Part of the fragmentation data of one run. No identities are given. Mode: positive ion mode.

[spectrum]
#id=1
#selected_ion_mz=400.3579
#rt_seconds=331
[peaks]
398.341, 37
400.358, 100

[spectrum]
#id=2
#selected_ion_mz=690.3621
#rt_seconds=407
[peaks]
106.067, 5
109.102, 4
122.059, 16
140.069, 12
152.072, 24
170.079, 11
188.092, 66
206.103, 19
220.039, 14
294.077, 21
387.290, 100
388.292, 33
497.192, 7
588.305, 23
589.319, 8
606.250, 4
606.321, 64
607.324, 25
608.331, 4
618.314, 5
636.333, 17
637.318, 5
654.341, 7
655.317, 4
672.346, 5

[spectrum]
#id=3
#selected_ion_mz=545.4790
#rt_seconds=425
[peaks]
104.109, 17
111.081, 6
124.998, 5
135.117, 4
139.113, 5
149.131, 10
163.149, 4
181.158, 6
184.036, 5
184.074, 100
185.076, 7
219.209, 15
220.213, 4
237.222, 29
255.235, 23
339.292, 7
528.332, 4

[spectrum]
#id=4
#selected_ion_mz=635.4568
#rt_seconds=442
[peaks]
184.074, 4
319.196, 19
320.200, 2
335.188, 4
337.134, 3
337.206, 100
338.209, 23
339.204, 4
341.204, 3
343.219, 2
353.202, 11
354.208, 2
355.216, 54
356.219, 10
359.208, 2
373.225, 10
374.232, 3

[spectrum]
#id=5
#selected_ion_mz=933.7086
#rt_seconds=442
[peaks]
283.019, 25
319.196, 8
335.192, 4
337.206, 56
338.209, 13
341.198, 4
343.222, 12
353.202, 21
354.206, 3
355.218, 100
356.221, 17
357.216, 4
373.226, 34
374.230, 6
599.433, 9
600.439, 3
615.423, 3
617.446, 29
618.448, 9
633.443, 10
634.448, 3
635.458, 76
636.457, 29
637.464, 6
639.454, 3
652.540, 4
673.520, 6
674.527, 3

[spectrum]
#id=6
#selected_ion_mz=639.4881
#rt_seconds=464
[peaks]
184.073, 5
321.210, 7
337.104, 2
339.222, 57
340.226, 10
355.214, 5
357.232, 100
358.237, 17
359.239, 5
373.231, 5
375.243, 31
376.247, 8
639.490, 28

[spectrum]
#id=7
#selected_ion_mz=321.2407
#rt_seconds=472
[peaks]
321.240, 100
321.321, 4

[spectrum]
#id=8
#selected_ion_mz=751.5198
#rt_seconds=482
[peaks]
147.076, 1
184.072, 3
291.230, 1
359.259, 1
361.276, 4
392.295, 1
645.488, 1
751.521, 100

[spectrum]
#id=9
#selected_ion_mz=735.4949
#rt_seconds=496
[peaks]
107.087, 2
109.102, 3
121.101, 2
143.082, 2
145.104, 3
169.026, 11
184.074, 100
185.079, 6
185.131, 2
186.077, 2
199.150, 2
201.163, 3
293.232, 2
311.235, 2
313.275, 11
314.278, 6
367.269, 3
368.274, 2
615.903, 3
623.507, 25
624.508, 10
625.512, 3
732.448, 2
732.555, 11
733.555, 4

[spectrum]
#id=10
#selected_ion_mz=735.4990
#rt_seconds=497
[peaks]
113.001, 4
125.000, 4
131.082, 3
157.103, 3
169.026, 9
184.030, 3
184.074, 100
185.079, 8
201.162, 2
239.240, 4
311.235, 6
313.276, 14
314.275, 3
367.269, 3
385.262, 2
620.473, 2
623.504, 24
624.513, 14
625.519, 3
732.468, 2
732.567, 6
733.556, 5

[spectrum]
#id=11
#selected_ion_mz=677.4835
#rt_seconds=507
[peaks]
184.075, 24
185.073, 2
231.146, 2
349.273, 7
350.260, 19
350.758, 7
353.268, 7
405.250, 2
677.483, 100

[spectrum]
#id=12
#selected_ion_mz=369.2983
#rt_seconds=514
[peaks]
311.296, 36
369.296, 100

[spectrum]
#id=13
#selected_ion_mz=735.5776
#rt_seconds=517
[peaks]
169.027, 8
184.074, 70
185.077, 5
293.228, 2
311.238, 6
313.275, 16
367.273, 3
379.283, 100
380.287, 26
381.285, 3
623.505, 23
624.508, 9
732.556, 5
733.564, 4

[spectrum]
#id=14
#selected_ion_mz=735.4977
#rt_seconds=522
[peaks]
95.086, 3
109.102, 2
125.001, 2
133.103, 2
145.102, 3
169.027, 11
173.134, 2
184.074, 100
185.077, 6
187.036, 3
187.148, 2
213.163, 3
239.237, 4
269.225, 4
293.227, 5
294.229, 2
311.237, 9
313.275, 22
314.274, 5
367.274, 3
379.283, 18
380.287, 5
385.272, 2
623.503, 39
624.507, 17
625.517, 4
732.552, 7
733.560, 5

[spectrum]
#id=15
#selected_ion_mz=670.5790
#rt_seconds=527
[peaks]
184.073, 7
414.337, 7
667.407, 4
668.400, 3
670.580, 100

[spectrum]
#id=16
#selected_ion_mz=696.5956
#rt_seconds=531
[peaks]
184.074, 3
414.342, 5
415.342, 1
694.449, 2
694.579, 2
694.948, 1
696.594, 100

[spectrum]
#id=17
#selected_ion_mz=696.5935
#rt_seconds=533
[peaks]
184.075, 5
414.337, 3
415.345, 2
693.497, 2
694.569, 2
696.594, 100

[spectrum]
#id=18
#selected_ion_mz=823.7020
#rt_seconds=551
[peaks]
184.074, 21
185.074, 2
423.346, 100
424.350, 30
425.354, 3

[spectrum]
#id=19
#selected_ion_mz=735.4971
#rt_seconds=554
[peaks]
95.087, 4
109.101, 3
113.000, 4
131.087, 3
159.119, 4
169.026, 18
171.118, 4
173.134, 3
184.074, 100
185.077, 10
185.134, 3
187.038, 4
201.164, 4
213.165, 4
239.237, 3
269.230, 5
293.229, 5
311.242, 10
313.274, 28
314.279, 6
367.271, 5
385.275, 5
591.539, 6
592.538, 4
623.505, 41
624.507, 22
625.512, 4
732.551, 4

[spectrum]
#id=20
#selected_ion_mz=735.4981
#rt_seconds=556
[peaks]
113.002, 3
119.085, 5
131.085, 5
133.101, 3
147.118, 3
169.027, 16
173.131, 3
184.074, 100
185.078, 9
201.165, 5
213.164, 3
227.177, 3
239.236, 7
269.226, 4
293.225, 5
311.238, 10
312.243, 4
313.277, 25
314.278, 5
367.275, 3
385.279, 4
591.529, 8
592.532, 3
623.505, 49
624.510, 23
625.513, 6
732.567, 5
733.560, 4

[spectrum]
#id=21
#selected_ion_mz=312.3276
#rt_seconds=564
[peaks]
88.077, 13
312.327, 100

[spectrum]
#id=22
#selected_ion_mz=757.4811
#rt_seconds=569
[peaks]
134.982, 8
184.074, 100
185.076, 5
577.521, 5
623.509, 6
624.508, 3
645.487, 22
646.491, 10
647.497, 3
755.465, 3
757.480, 15

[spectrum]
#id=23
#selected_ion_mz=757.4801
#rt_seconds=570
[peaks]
134.982, 10
146.984, 3
184.074, 100
185.076, 5
409.331, 2
577.520, 4
623.506, 6
624.511, 3
645.489, 26
646.491, 13
647.493, 5
695.469, 2
754.536, 4
757.477, 22

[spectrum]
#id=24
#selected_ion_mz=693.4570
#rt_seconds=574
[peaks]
184.074, 100
185.077, 7
186.078, 5
341.308, 3
521.519, 3
690.501, 4
691.469, 4
693.457, 27

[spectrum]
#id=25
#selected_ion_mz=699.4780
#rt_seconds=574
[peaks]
83.088, 3
109.102, 3
111.118, 3
121.103, 3
135.119, 8
184.075, 16
265.254, 3
266.285, 4
279.270, 9
311.259, 13
313.274, 4
325.273, 11
339.290, 100
340.296, 15
355.296, 4
364.265, 14
384.330, 17
385.329, 5
392.289, 3
401.351, 10
438.299, 3
561.526, 6
562.530, 3
665.603, 10
666.588, 3
696.599, 10
697.600, 7
699.477, 47

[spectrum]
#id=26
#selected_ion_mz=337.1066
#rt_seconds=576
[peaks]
256.265, 13
298.312, 100
299.314, 16

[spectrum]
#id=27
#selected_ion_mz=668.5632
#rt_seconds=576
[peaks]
171.012, 1
184.074, 3
412.329, 3
665.464, 3
668.563, 100

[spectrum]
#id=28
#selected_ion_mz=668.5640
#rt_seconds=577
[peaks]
409.225, 2
412.318, 2
622.038, 2
665.384, 1
665.464, 17
666.421, 3
666.465, 8
668.562, 100

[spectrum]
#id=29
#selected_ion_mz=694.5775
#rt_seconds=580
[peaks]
184.074, 40
185.080, 1
384.327, 1
400.329, 1
412.327, 2
597.488, 2
692.482, 2
692.560, 3
694.580, 100

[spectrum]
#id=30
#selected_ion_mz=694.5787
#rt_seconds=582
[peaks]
184.074, 25
185.078, 2
186.080, 1
384.324, 1
412.321, 2
692.465, 1
692.558, 3
694.580, 100

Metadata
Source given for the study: food metagenome
Acquired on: maXis
Sample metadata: method: dilution 5x; material: beef 10
Project: GFOP - subsets - Qemistree
Keywords: food, global foodomics
